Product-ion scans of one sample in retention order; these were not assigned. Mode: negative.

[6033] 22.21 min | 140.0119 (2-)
<peaks>
59.0133:2.0
78.9588:100.0
140.0119:8.3
</peaks>

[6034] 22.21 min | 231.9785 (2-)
<peaks>
59.0133:100.0
187.9887:9.1
</peaks>

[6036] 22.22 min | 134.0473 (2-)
<peaks>
107.0363:7.2
116.0070:1.5
134.0473:100.0
</peaks>

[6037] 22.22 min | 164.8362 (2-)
<peaks>
67.6002:0.9
84.4014:0.8
91.6325:1.3
93.0344:1.3
106.1130:0.9
107.2125:0.9
121.0294:3.7
149.0092:1.1
164.8362:100.0
169.2652:0.9
</peaks>

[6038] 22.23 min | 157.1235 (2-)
<peaks>
59.0133:8.5
78.9588:1.7
96.9696:12.6
97.0659:6.2
112.9226:14.9
113.0607:2.6
113.0973:2.5
138.9144:1.5
139.0764:2.4
157.1235:100.0
</peaks>

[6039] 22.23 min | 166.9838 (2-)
<peaks>
120.9417:2.7
131.7374:1.5
138.9520:2.1
142.6397:1.5
148.9733:85.4
152.2285:1.6
155.4599:1.5
158.1156:1.7
166.9839:100.0
184.9946:3.7
</peaks>

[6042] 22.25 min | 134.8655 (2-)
<peaks>
134.8655:100.0
135.0452:1.1
135.0508:0.6
</peaks>

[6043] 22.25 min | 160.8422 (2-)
<peaks>
145.8908:1.1
160.8423:100.0
</peaks>

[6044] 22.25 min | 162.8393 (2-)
<peaks>
91.6330:0.6
119.0502:1.7
147.8929:0.6
162.8393:100.0
</peaks>

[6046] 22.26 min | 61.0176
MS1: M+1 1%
<peaks>
61.0176:100.0
</peaks>

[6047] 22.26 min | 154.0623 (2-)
<peaks>
72.0088:3.2
78.9588:10.3
81.0456:3.3
93.0457:31.9
96.9695:3.1
108.0567:3.0
110.0724:12.0
136.0516:11.5
137.0358:33.5
154.0623:100.0
</peaks>

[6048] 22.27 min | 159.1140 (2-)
<peaks>
59.0133:30.1
71.0134:1.2
83.0499:1.9
91.6316:1.2
97.0658:5.0
114.9203:6.6
115.0766:3.6
116.9284:1.5
143.8900:1.7
159.1140:100.0
</peaks>

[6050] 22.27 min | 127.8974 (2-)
<peaks>
57.1637:0.9
69.2097:0.8
70.8237:0.9
75.1835:0.8
86.0196:1.1
100.0403:0.9
100.3957:0.9
109.3377:1.0
118.1108:0.9
127.8974:100.0
</peaks>

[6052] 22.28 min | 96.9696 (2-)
<peaks>
78.9588:100.0
96.9696:22.8
</peaks>

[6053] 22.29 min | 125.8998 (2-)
<peaks>
125.8999:100.0
</peaks>

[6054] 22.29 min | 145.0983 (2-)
<peaks>
97.0771:1.1
99.0926:0.8
145.0984:100.0
</peaks>

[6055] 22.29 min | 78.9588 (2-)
<peaks>
78.9588:100.0
</peaks>

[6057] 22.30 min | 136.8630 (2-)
<peaks>
59.0132:1.7
78.9588:1.5
92.9771:1.6
93.0345:1.6
136.8629:100.0
</peaks>

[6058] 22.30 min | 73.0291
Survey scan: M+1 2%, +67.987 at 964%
<peaks>
60.0908:1.1
67.0668:0.9
73.0291:100.0
</peaks>

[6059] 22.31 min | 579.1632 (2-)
<peaks>
96.9697:23.5
140.0120:19.8
514.1264:17.3
535.6457:7.4
548.6364:18.9
579.1642:58.0
787.2397:14.4
888.2433:23.3
949.2974:100.0
950.3015:22.6
</peaks>

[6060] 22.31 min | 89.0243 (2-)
<peaks>
53.0522:2.3
55.7564:2.6
59.0132:6.2
59.0272:2.4
61.6535:2.4
64.7752:2.8
69.9963:2.4
70.4885:2.4
84.9308:2.6
89.0243:100.0
</peaks>

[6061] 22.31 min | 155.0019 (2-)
<peaks>
73.0293:4.5
78.9587:37.9
84.5466:3.9
96.9696:100.0
109.2417:3.9
119.0186:3.9
136.9179:15.5
139.8924:14.6
147.4839:4.1
164.0424:4.5
</peaks>

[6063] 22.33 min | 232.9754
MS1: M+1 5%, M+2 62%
<peaks>
59.0133:100.0
144.9959:1.4
188.9857:7.0
</peaks>

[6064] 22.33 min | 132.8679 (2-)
<peaks>
71.0134:2.6
72.9927:1.1
115.0038:7.2
132.8680:100.0
</peaks>

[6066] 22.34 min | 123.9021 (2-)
<peaks>
74.1169:0.8
123.9021:100.0
</peaks>

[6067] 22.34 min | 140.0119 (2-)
<peaks>
59.0133:1.4
78.9588:100.0
140.0119:9.3
</peaks>

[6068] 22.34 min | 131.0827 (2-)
<peaks>
83.0613:0.5
85.0658:0.5
85.0768:0.5
87.0450:2.6
91.6329:0.9
131.0827:100.0
</peaks>

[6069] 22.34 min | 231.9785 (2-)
<peaks>
59.0133:100.0
143.9990:2.3
187.9888:9.6
202.1199:1.7
</peaks>

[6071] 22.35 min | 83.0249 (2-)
<peaks>
65.0140:5.3
65.9982:2.1
68.0012:5.9
69.1575:3.1
69.2696:2.2
70.6371:2.4
83.0248:100.0
89.4566:2.3
94.1540:3.2
98.0097:2.3
</peaks>

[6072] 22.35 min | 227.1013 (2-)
<peaks>
59.0133:2.5
145.0984:100.0
</peaks>

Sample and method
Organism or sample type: Mus musculus
Instrument: Thermo Exactive Plus Orbitrap
Sample: time: 9 h; method: HILIC, negative mode; material: bone marrow-derived macrophages; treatment: cystine starvation; genotype: wild type; chromatography: HILIC; XBridge BEH Amide (150 x 2.1mm, 2.5um)
Project: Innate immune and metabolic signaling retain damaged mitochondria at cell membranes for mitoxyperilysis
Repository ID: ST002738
